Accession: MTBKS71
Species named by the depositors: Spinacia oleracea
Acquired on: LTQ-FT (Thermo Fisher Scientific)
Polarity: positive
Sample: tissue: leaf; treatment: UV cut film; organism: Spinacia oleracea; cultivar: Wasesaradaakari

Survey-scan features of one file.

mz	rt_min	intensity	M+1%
502.613	53.23	8.4e3	-
691.063	53.32	1.3e4	-
789.779	53.32	1.1e4	-
1225.699	53.35	1.3e4	76
552.855	53.35	1.1e4	-
691.051	53.38	1.3e4	-
1105.657	53.41	8.2e3	-
921.421	53.47	8.3e3	-
309.998	53.53	2.9e4	-
614.317	53.53	1.6e4	-
425.296	53.53	1.1e4	-
460.736	53.53	1.0e4	-
502.617	53.53	9.5e3	-
311.995	53.53	9.4e3	-
691.062	53.56	1.5e4	-
552.853	53.56	1.2e4	-
502.596	53.56	8.1e3	-
691.095	53.62	1.6e4	-
921.456	53.62	8.4e3	-
614.329	53.65	1.1e4	-
541.282	53.65	8.1e3	-
691.105	53.71	1.2e4	-
584.419	53.74	1.7e4	24
789.849	53.74	1.0e4	-
236.184	53.77	2.6e4	-
502.619	53.80	9.4e3	-
938.288	53.80	8.8e3	74
394.917	53.80	8.2e3	-
552.880	53.83	1.3e4	-
789.820	53.83	1.1e4	-
311.995	53.83	9.3e3	-
394.913	53.86	1.0e4	-
425.290	53.86	9.4e3	-
502.613	53.86	9.2e3	-
1105.721	53.86	8.9e3	-
460.730	53.86	8.6e3	-
691.087	53.89	1.6e4	-
614.304	53.89	1.5e4	-
552.873	53.89	1.3e4	-
789.807	53.89	1.2e4	-
1382.133	53.89	1.0e4	-
921.440	53.89	8.5e3	-
924.272	53.92	9.7e3	74
565.405	54.01	1.9e4	35
602.430	54.01	1.5e4	-
691.065	54.01	1.3e4	-
552.854	54.01	1.1e4	-
1110.625	54.01	8.0e3	99
236.184	54.04	2.2e4	13
614.291	54.10	1.2e4	-
736.502	54.10	1.0e4	54
552.869	54.13	1.1e4	-
502.611	54.13	9.0e3	-
425.286	54.13	8.3e3	-
541.282	54.19	8.0e3	-
394.912	54.23	8.8e3	-
425.289	54.23	8.1e3	-
236.184	54.26	2.5e4	-
691.039	54.29	1.6e4	-
614.259	54.29	1.5e4	-
552.834	54.29	1.2e4	-
350.117	54.32	1.6e4	14
691.051	54.32	1.3e4	-
789.770	54.32	1.2e4	-
614.270	54.32	1.2e4	-
1253.535	54.32	9.5e3	57
394.887	54.32	8.3e3	-
811.922	54.35	1.1e4	-
552.844	54.35	1.1e4	-
311.995	54.35	8.9e3	-
502.587	54.35	8.3e3	-
614.281	54.38	1.3e4	-
394.901	54.38	9.3e3	-
460.715	54.38	8.0e3	-
691.065	54.41	1.5e4	-
552.859	54.41	1.2e4	-
789.786	54.41	1.2e4	-
502.600	54.41	8.5e3	-
1382.093	54.41	8.4e3	-
540.948	54.44	1.8e4	-
940.601	54.48	1.5e4	-
394.898	54.48	8.0e3	-
979.613	54.51	1.5e4	55
1266.197	54.51	8.4e3	-
993.629	54.54	1.8e4	-
1258.670	54.54	1.2e4	-
583.416	54.61	1.4e4	-
1287.594	54.61	8.0e3	72
552.868	54.64	1.1e4	-
921.431	54.64	8.0e3	-
540.948	54.67	1.4e4	-
932.546	54.67	1.4e4	38
1259.674	54.67	9.6e3	-
425.282	54.67	8.5e3	-
994.633	54.71	1.2e4	-
587.459	54.71	8.3e3	-
996.629	54.74	2.1e4	61
928.593	54.74	1.3e4	-
947.515	54.74	1.2e4	-
1146.758	54.74	9.1e3	-
236.184	54.77	2.4e4	7
909.559	54.77	1.5e4	51
1284.593	54.77	1.2e4	69
1382.117	54.77	8.1e3	-
691.071	54.81	1.2e4	-
1010.645	54.84	1.3e4	55
552.862	54.84	9.9e3	-
1143.735	54.87	9.1e3	-
931.542	54.91	2.4e4	-
566.552	54.91	1.9e4	37
1264.694	54.91	1.3e4	143
552.882	54.91	1.0e4	-
311.995	54.91	9.2e3	-
1080.222	55.03	1.5e4	201
368.579	55.03	1.4e4	-
570.326	55.03	1.3e4	-
381.036	55.03	1.2e4	-
378.030	55.03	1.1e4	-
215.842	55.03	1.0e4	-
269.801	55.03	1.0e4	-
376.033	55.03	9.7e3	-
382.030	55.03	8.7e3	-
552.871	55.06	2.9e4	-
203.098	55.06	2.7e4	33
394.912	55.06	2.4e4	-
425.288	55.06	2.2e4	-
1450.815	55.06	2.0e4	69
551.855	55.06	1.9e4	-
539.600	55.06	1.6e4	-
615.406	55.06	1.5e4	-
269.804	55.06	1.4e4	-
539.583	55.06	1.2e4	-
215.840	55.06	1.2e4	-
359.734	55.06	1.2e4	-
958.396	55.06	1.1e4	-
269.798	55.06	1.1e4	-
359.739	55.06	1.1e4	-
539.610	55.06	1.1e4	-
625.278	55.06	1.1e4	-
179.869	55.06	1.0e4	-
215.845	55.06	9.5e3	-
327.692	55.06	8.8e3	-
154.000	55.06	8.7e3	-
368.574	55.06	8.4e3	-
179.867	55.06	8.3e3	-
691.062	55.08	2.3e4	-
552.856	55.08	2.1e4	-
534.938	55.08	2.0e4	61
789.779	55.08	1.8e4	-
304.645	55.08	1.7e4	-
736.384	55.08	1.5e4	-
1114.559	55.08	1.4e4	114
405.708	55.08	1.4e4	-
502.598	55.08	1.4e4	-
394.899	55.08	1.3e4	-
425.278	55.08	1.3e4	-
460.717	55.08	1.2e4	-
460.711	55.08	1.2e4	-
425.273	55.08	1.1e4	-
1253.537	55.08	1.0e4	-
270.143	55.08	1.0e4	59
539.591	55.08	9.8e3	-
368.568	55.08	8.9e3	-
359.729	55.08	8.5e3	-
1223.686	55.08	8.1e3	-
270.145	55.11	2.7e4	-
614.274	55.11	1.5e4	-
394.894	55.11	1.4e4	-
552.848	55.11	1.4e4	-
502.590	55.11	1.0e4	-
626.347	55.14	1.9e4	-
267.951	55.14	1.7e4	-
265.954	55.14	1.6e4	-
405.215	55.14	1.5e4	-
808.410	55.27	1.9e4	43
265.954	55.27	1.6e4	-
680.350	55.27	9.1e3	-
203.098	55.36	2.6e4	-
691.046	55.36	1.6e4	-
552.840	55.36	1.3e4	-
818.918	55.36	1.1e4	-
789.764	55.36	1.1e4	-
502.583	55.36	8.9e3	-
801.904	55.36	8.7e3	38
304.640	55.76	1.5e4	-
308.001	55.79	1.7e4	-
309.998	55.79	1.4e4	14
691.071	55.86	8.0e3	-
203.098	56.32	2.3e4	28
397.213	56.32	9.5e3	-
